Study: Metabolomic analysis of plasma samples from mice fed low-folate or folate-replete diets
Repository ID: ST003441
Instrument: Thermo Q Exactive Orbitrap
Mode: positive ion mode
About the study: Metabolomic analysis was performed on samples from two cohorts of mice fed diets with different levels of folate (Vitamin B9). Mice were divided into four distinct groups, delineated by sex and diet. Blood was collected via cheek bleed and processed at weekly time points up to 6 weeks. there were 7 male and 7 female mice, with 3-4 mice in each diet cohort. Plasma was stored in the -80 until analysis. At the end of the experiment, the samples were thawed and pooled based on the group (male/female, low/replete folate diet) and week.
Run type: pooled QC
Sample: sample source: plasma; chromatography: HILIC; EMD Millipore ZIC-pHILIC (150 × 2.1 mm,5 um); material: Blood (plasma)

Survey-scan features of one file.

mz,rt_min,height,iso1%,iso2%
229.155,2.70,1.4e5,-,-
430.380,2.70,1.4e5,-,-
73.076,2.70,1.4e5,-,-
911.978,2.70,9.9e4,-,-
206.139,2.72,3.3e5,-,-
183.113,2.72,1.5e5,-,-
447.346,2.72,1.3e5,-,-
304.300,2.72,1.2e5,-,-
173.128,2.74,3.2e5,-,-
176.071,2.74,1.6e5,-,-
87.175,2.74,1.3e5,-,-
261.189,2.74,1.0e5,-,-
95.085,2.74,1.0e5,-,-
132.102,2.75,6.3e5,-,-
195.084,2.75,5.5e5,-,-
202.166,2.75,2.1e5,-,-
136.100,2.75,1.7e5,-,-
158.060,2.75,1.3e5,-,-
139.075,2.75,1.3e5,-,-
258.070,2.75,1.1e5,-,-
127.039,2.77,3.0e5,-,-
211.108,2.77,1.3e5,-,-
240.060,2.77,1.1e5,-,-
162.076,2.79,8.2e5,10,-
85.076,2.79,7.6e5,-,-
175.087,2.79,6.9e5,-,-
181.097,2.79,4.2e5,-,-
207.124,2.79,3.5e5,-,-
203.178,2.79,3.1e5,-,-
185.137,2.79,2.4e5,-,-
131.070,2.79,2.1e5,-,-
246.187,2.79,1.9e5,-,-
187.097,2.79,1.9e5,-,-
139.087,2.79,1.3e5,-,-
185.117,2.79,1.3e5,-,-
366.210,2.79,1.2e5,-,-
733.556,2.79,1.2e5,-,-
257.165,2.79,1.0e5,-,-
154.044,2.79,1.0e5,-,-
202.170,2.81,1.0e6,17,-
158.045,2.81,1.0e6,-,-
116.071,2.81,6.0e5,-,-
202.257,2.81,4.6e5,-,-
160.097,2.81,3.7e5,-,-
238.063,2.81,3.6e5,-,-
85.065,2.81,3.5e5,-,-
256.073,2.81,3.1e5,-,-
137.096,2.81,1.8e5,-,-
199.169,2.81,1.5e5,-,-
224.126,2.81,1.4e5,-,-
123.117,2.81,1.4e5,-,-
88.039,2.81,1.3e5,-,-
243.134,2.81,1.1e5,-,-
243.149,2.81,1.1e5,-,-
271.166,2.81,9.7e4,-,-
182.118,2.83,2.5e5,-,-
163.075,2.83,2.0e5,-,-
126.091,2.83,1.2e5,-,-
84.620,2.83,9.8e4,-,-
102.091,2.85,7.8e5,-,-
226.068,2.85,7.1e5,-,-
245.095,2.85,5.8e5,15,-
127.087,2.85,1.2e5,-,-
87.175,2.85,1.1e5,-,-
830.566,2.85,1.0e5,-,-
212.897,2.85,1.0e5,-,-
130.065,2.87,8.3e5,-,-
186.076,2.87,2.1e5,-,-
89.618,2.87,1.3e5,-,-
202.188,2.89,7.5e5,-,-
202.254,2.89,4.0e5,-,-
202.193,2.89,4.0e5,-,-
213.113,2.89,1.9e5,-,-
208.154,2.89,1.9e5,-,-
201.087,2.89,1.6e5,-,-
202.211,2.89,1.4e5,-,-
115.075,2.89,1.2e5,-,-
371.315,2.89,1.2e5,-,-
904.589,2.89,1.1e5,-,-
244.118,2.89,1.0e5,-,-
98.071,2.91,5.3e5,-,-
110.071,2.91,4.4e5,-,-
153.113,2.91,3.3e5,-,-
101.071,2.91,3.2e5,-,-
122.071,2.91,2.8e5,-,-
178.107,2.91,2.6e5,-,-
128.082,2.91,2.5e5,-,-
109.076,2.91,1.6e5,-,-
125.082,2.91,1.6e5,-,-
84.056,2.91,1.5e5,-,-
138.103,2.91,1.5e5,-,-
83.049,2.91,1.5e5,-,-
165.091,2.91,1.4e5,-,-
163.098,2.91,1.4e5,-,-
136.087,2.91,1.3e5,-,-
138.066,2.91,1.3e5,-,-
842.401,2.91,1.1e5,-,-
150.113,2.91,9.6e4,-,-
202.196,2.93,1.9e5,-,-
304.165,2.93,1.3e5,-,-
217.107,2.95,5.5e5,-,-
206.175,2.95,3.7e5,-,-
85.065,2.95,2.8e5,-,-
173.081,2.95,2.3e5,-,-
911.978,2.95,1.2e5,-,-
92.008,2.95,1.2e5,-,-
151.112,2.95,1.1e5,-,-
249.144,2.95,1.0e5,-,-
204.069,2.95,1.0e5,-,-
402.212,2.97,6.8e5,16,-
235.119,2.97,6.0e5,-,-
251.102,2.97,5.3e5,-,-
123.050,2.97,4.2e5,-,-
212.085,2.97,4.0e5,-,-
192.069,2.97,3.7e5,-,-
155.070,2.97,1.4e5,-,-
90.066,2.97,1.1e5,-,-
218.139,2.99,8.3e5,-,-
144.066,2.99,6.4e5,-,-
280.154,2.99,3.1e5,-,-
155.081,2.99,2.1e5,-,-
80.049,2.99,1.7e5,-,-
396.915,2.99,1.4e5,-,-
422.097,2.99,1.3e5,-,-
86.951,2.99,1.3e5,-,-
297.154,2.99,1.0e5,-,-
79.041,2.99,1.0e5,-,-
124.052,3.01,5.7e5,-,-
257.149,3.01,4.0e5,-,-
180.066,3.01,3.8e5,-,-
200.083,3.01,2.3e5,-,-
171.102,3.01,2.1e5,-,-
621.564,3.01,1.8e5,-,-
181.061,3.01,1.6e5,-,-
212.081,3.01,1.5e5,-,-
125.062,3.01,1.5e5,-,-
260.149,3.01,1.3e5,-,-
174.058,3.01,1.2e5,-,-
232.118,3.01,1.2e5,-,-
283.165,3.01,1.1e5,-,-
92.045,3.01,1.0e5,-,-
127.050,3.03,6.9e5,-,-
250.051,3.03,6.4e5,-,-
212.128,3.03,3.5e5,-,-
105.033,3.03,3.0e5,-,-
314.180,3.03,2.0e5,-,-
621.313,3.03,2.0e5,-,-
159.113,3.03,1.9e5,-,-
190.107,3.03,1.8e5,-,-
191.053,3.03,1.5e5,-,-
149.096,3.03,1.3e5,-,-
164.082,3.03,1.1e5,-,-
184.097,3.03,1.0e5,-,-
177.066,3.05,3.7e5,-,-
436.160,3.05,2.3e5,-,-
228.123,3.05,1.3e5,-,-
264.123,3.05,1.2e5,-,-
146.060,3.05,1.2e5,-,-
175.048,3.07,1.9e5,-,-
270.154,3.07,1.6e5,-,-
353.207,3.07,1.6e5,-,-
128.953,3.07,1.6e5,-,-
84.396,3.07,1.5e5,-,-
843.069,3.07,1.3e5,-,-
91.971,3.07,1.1e5,-,-
270.315,3.09,4.4e5,-,-
167.093,3.09,4.4e5,-,-
157.170,3.09,3.3e5,-,-
248.149,3.09,2.5e5,-,-
269.090,3.09,2.0e5,-,-
220.108,3.09,1.6e5,-,-
288.191,3.09,1.5e5,-,-
140.071,3.09,1.3e5,-,-
87.511,3.09,1.2e5,-,-
95.060,3.11,1.0e6,-,-
150.058,3.11,4.8e5,-,-
205.097,3.11,2.7e5,-,-
842.735,3.11,1.8e5,-,-
140.034,3.11,1.8e5,-,-
107.070,3.11,1.5e5,-,-
277.118,3.11,1.3e5,-,-
259.165,3.11,1.3e5,-,-
836.411,3.11,1.2e5,-,-
170.124,3.11,1.0e5,-,-
86.060,3.13,5.6e5,-,-
118.065,3.13,5.5e5,-,-
201.102,3.13,5.2e5,-,-
225.110,3.13,2.8e5,-,-
621.062,3.13,1.5e5,-,-
122.060,3.13,1.4e5,-,-
904.589,3.13,1.1e5,-,-
97.040,3.13,1.0e5,-,-
188.071,3.15,4.8e5,15,-
229.097,3.15,3.1e5,-,-
141.010,3.15,1.4e5,-,-
199.108,3.17,3.1e5,-,-
242.223,3.17,1.5e5,-,-
92.008,3.17,1.4e5,-,-
176.118,3.17,1.1e5,-,-
192.087,3.19,3.9e5,-,-
250.093,3.19,3.3e5,-,-
159.092,3.19,2.8e5,-,-
150.027,3.19,2.2e5,-,-
233.113,3.19,1.7e5,-,-
184.170,3.19,1.3e5,-,-
193.159,3.19,1.0e5,-,-
234.918,3.19,1.0e5,-,-
174.055,3.19,9.9e4,-,-
125.115,3.21,3.2e5,-,-
179.103,3.21,2.2e5,-,-
202.050,3.21,2.2e5,-,-
146.081,3.21,2.0e5,-,-
229.118,3.21,1.6e5,-,-
117.070,3.21,1.5e5,-,-
126.055,3.21,1.5e5,-,-
138.055,3.21,1.1e5,-,-
87.044,3.21,9.8e4,-,-
135.080,3.23,8.7e5,-,-
104.071,3.23,7.6e5,-,-
154.086,3.23,5.8e5,-,-
107.085,3.23,2.9e5,-,-
272.185,3.23,1.5e5,-,-
97.101,3.23,1.0e5,-,-
212.109,3.25,1.5e5,-,-
170.125,3.25,1.3e5,-,-
212.016,3.25,1.3e5,-,-
291.191,3.25,1.0e5,-,-
151.075,3.25,1.0e5,-,-
244.154,3.27,4.6e5,-,-
223.118,3.27,1.9e5,-,-
212.177,3.27,1.6e5,-,-
170.110,3.27,1.3e5,-,-
842.401,3.27,1.1e5,-,-
152.107,3.29,9.6e5,-,-
128.071,3.29,5.9e5,-,-
228.232,3.29,2.4e5,-,-
168.102,3.29,1.5e5,-,-
271.319,3.29,1.1e5,-,-
212.897,3.29,1.1e5,-,-
189.131,3.31,4.6e5,-,-
212.085,3.31,4.0e5,-,-
211.113,3.31,1.9e5,-,-
188.092,3.31,1.7e5,-,-
226.084,3.31,1.4e5,-,-
178.053,3.31,1.3e5,-,-
233.186,3.31,1.0e5,-,-
171.076,3.31,9.7e4,-,-
112.076,3.33,1.8e5,-,-
207.134,3.33,1.1e5,-,-
452.737,3.35,1.8e5,-,-
143.082,3.35,1.5e5,-,-
103.087,3.37,7.1e5,-,-
140.082,3.37,5.2e5,-,-
98.071,3.37,3.7e5,-,-
253.128,3.37,3.4e5,-,-
101.071,3.37,3.0e5,-,-
97.076,3.37,2.3e5,-,-
84.056,3.37,2.0e5,-,-
172.072,3.37,1.6e5,-,-
142.098,3.37,1.6e5,-,-
163.098,3.37,1.5e5,-,-
76.039,3.37,1.3e5,-,-
263.139,3.39,1.5e5,-,-
84.396,3.39,1.3e5,-,-
172.153,3.41,1.4e5,-,-
151.087,3.41,1.0e5,-,-
140.107,3.41,9.9e4,-,-
167.082,3.43,2.7e5,-,-
216.134,3.43,1.9e5,-,-
149.071,3.43,1.5e5,-,-
212.174,3.43,1.3e5,-,-
211.144,3.45,2.6e5,-,-
84.396,3.45,1.2e5,-,-
190.071,3.45,1.2e5,-,-
195.076,3.47,3.3e5,-,-
127.039,3.49,4.0e5,-,-
134.076,3.49,1.6e5,-,-
253.118,3.49,1.4e5,-,-
160.133,3.51,4.6e5,-,-
405.199,3.51,2.2e5,-,-
285.084,3.51,1.1e5,-,-
123.080,3.51,1.1e5,-,-
233.092,3.53,6.5e5,17,-
162.076,3.53,2.1e5,-,-
279.134,3.55,2.3e5,-,-
308.085,3.55,1.4e5,-,-
293.170,3.55,1.2e5,-,-
243.207,3.57,8.3e5,15,-
185.092,3.57,7.8e5,-,-
112.051,3.57,4.5e5,-,-
263.102,3.57,3.1e5,-,-
114.128,3.57,2.0e5,-,-
141.066,3.57,1.3e5,-,-
331.150,3.57,9.8e4,-,-
286.103,3.59,6.4e5,15,-
142.086,3.59,4.6e5,-,-
377.145,3.59,2.5e5,-,-
141.004,3.59,1.6e5,-,-
109.032,3.61,1.3e5,-,-
145.097,3.61,1.2e5,-,-
242.284,3.61,1.1e5,-,-
281.149,3.61,1.0e5,-,-
209.129,3.61,1.0e5,-,-
178.107,3.63,1.9e5,-,-
427.116,3.63,1.8e5,-,-
245.149,3.65,2.9e5,-,-
204.123,3.67,6.9e5,13,-
160.097,3.67,5.3e5,10,-
240.102,3.67,2.4e5,26,-
219.134,3.67,1.4e5,-,-
113.035,3.67,1.4e5,-,-
212.085,3.69,3.8e5,-,-
113.071,3.69,2.3e5,-,-
85.028,3.69,1.7e5,-,-
251.160,3.69,1.5e5,-,-
413.137,3.71,5.7e5,27,-
158.118,3.71,2.4e5,-,-
205.118,3.71,2.1e5,-,-
84.396,3.71,1.2e5,-,-
120.044,3.73,2.3e5,-,-
132.102,3.73,1.1e5,-,-
118.123,3.75,6.7e5,-,-
229.155,3.75,3.6e5,-,-
191.092,3.75,1.0e5,-,-
140.054,3.75,1.0e5,-,-
151.061,3.77,3.8e5,-,-
124.039,3.81,2.1e5,-,-
416.110,3.81,1.0e5,-,-
241.093,3.81,9.7e4,-,-
150.113,3.83,1.1e6,8,-
158.027,3.83,2.2e5,-,-
312.130,3.83,1.4e5,-,-
261.121,3.83,1.3e5,-,-
98.071,3.85,4.7e5,-,-
103.087,3.85,4.7e5,-,-
151.098,3.85,4.0e5,-,-
140.082,3.85,2.2e5,-,-
172.072,3.85,1.5e5,-,-
136.086,3.85,1.5e5,-,-
138.103,3.85,1.5e5,-,-
149.082,3.85,1.2e5,-,-
123.067,3.85,9.9e4,-,-
234.133,3.87,2.1e5,-,-
271.074,3.87,1.7e5,-,-
202.017,3.89,1.1e5,-,-
282.010,3.91,1.7e5,-,-
209.102,3.93,4.2e5,-,-
231.134,3.95,4.3e5,-,-
297.159,3.95,9.8e4,-,-
391.960,3.97,1.3e5,-,-
84.508,3.97,1.1e5,-,-
253.093,3.99,3.1e5,-,-
84.396,3.99,1.1e5,-,-
383.217,4.01,8.1e5,-,-
169.061,4.01,4.6e5,-,-
120.066,4.01,2.5e5,-,-
180.102,4.01,1.4e5,-,-
254.102,4.01,1.1e5,-,-
137.046,4.03,9.3e5,-,-
188.071,4.03,2.0e5,-,-
160.076,4.03,2.0e5,-,-
370.354,4.03,1.7e5,-,-
243.134,4.03,1.2e5,-,-
189.087,4.03,1.2e5,-,-
189.148,4.03,1.2e5,-,-
147.044,4.05,1.7e5,-,-
133.052,4.05,1.5e5,-,-
121.065,4.05,1.4e5,-,-
138.091,4.07,3.8e5,-,-
157.086,4.07,1.6e5,-,-
265.097,4.07,1.2e5,-,-
313.983,4.07,9.9e4,-,-
257.981,4.09,4.7e5,-,-
110.096,4.09,4.3e5,-,-
268.104,4.09,3.8e5,17,-
111.080,4.09,3.7e5,-,-
160.133,4.09,2.4e5,-,-
140.079,4.09,2.3e5,-,-
255.134,4.09,1.7e5,-,-
273.954,4.09,1.4e5,-,-
318.938,4.09,1.3e5,-,-
469.068,4.09,1.2e5,-,-
168.069,4.11,5.4e5,-,-
261.144,4.11,2.0e5,-,-
202.086,4.11,1.6e5,-,-
188.165,4.11,1.2e5,-,-
276.180,4.11,1.0e5,-,-
224.092,4.13,6.7e5,10,-
118.065,4.13,2.9e5,-,-
151.087,4.13,1.2e5,-,-
218.082,4.13,1.1e5,-,-
197.129,4.15,1.0e6,13,-
196.094,4.15,7.6e5,9,-
136.076,4.15,5.6e5,10,-
85.076,4.15,5.1e5,-,-
182.081,4.15,3.1e5,-,-
178.086,4.15,2.9e5,-,-
190.107,4.15,2.6e5,-,-
74.060,4.15,2.0e5,-,-
297.144,4.15,1.9e5,-,-
